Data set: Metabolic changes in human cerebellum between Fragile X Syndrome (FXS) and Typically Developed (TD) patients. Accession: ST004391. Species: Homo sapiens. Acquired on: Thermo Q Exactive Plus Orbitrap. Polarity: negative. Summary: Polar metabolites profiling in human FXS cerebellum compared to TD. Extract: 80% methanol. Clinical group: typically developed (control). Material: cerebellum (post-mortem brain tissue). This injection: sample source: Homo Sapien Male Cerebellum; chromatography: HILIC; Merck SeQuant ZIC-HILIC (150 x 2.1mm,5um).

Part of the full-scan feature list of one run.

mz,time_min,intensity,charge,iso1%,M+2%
191.057,14.01,4.2e4,-,-,-
198.078,14.01,4.2e4,-,-,-
144.056,14.01,4.0e4,-,-,-
133.040,14.01,3.7e4,-,-,-
190.073,14.01,3.7e4,-,-,-
188.057,14.01,3.7e4,-,-,-
138.066,14.01,3.6e4,-,-,-
116.024,14.01,3.3e4,-,-,-
193.072,14.01,3.1e4,-,-,-
134.071,14.01,2.9e4,-,-,-
135.030,14.01,2.9e4,-,-,-
200.093,14.01,2.8e4,-,-,-
138.030,14.01,2.8e4,-,-,-
184.062,14.01,2.7e4,-,-,-
108.055,14.01,2.5e4,-,-,-
127.014,14.01,2.4e4,-,-,-
123.019,14.01,2.3e4,-,-,-
161.082,14.01,2.3e4,-,-,-
140.965,14.03,2.4e4,-,-,-
116.923,14.06,2.8e4,-,-,-
203.093,14.06,2.5e4,-,-,-
205.073,14.06,2.4e4,-,-,-
91.029,14.08,1.2e5,-,-,-
131.035,14.08,9.9e4,-,-,-
160.051,14.08,4.8e4,-,-,-
210.078,14.08,2.9e4,-,-,-
174.066,14.08,2.9e4,-,-,-
212.094,14.08,2.4e4,-,-,-
136.918,14.10,3.7e4,-,-,-
115.050,14.13,3.2e4,-,-,-
124.039,14.13,3.1e4,-,-,-
182.854,14.13,3.0e4,-,-,-
123.044,14.15,1.2e5,-,-,-
182.988,14.15,3.2e4,-,-,-
84.008,14.18,1.5e5,-,-,-
114.933,14.20,2.2e5,-,-,-
131.035,14.20,5.7e4,-,-,-
164.954,14.23,2.3e4,-,-,-
116.923,14.25,2.9e4,-,-,-
218.864,14.25,2.3e4,-,-,-
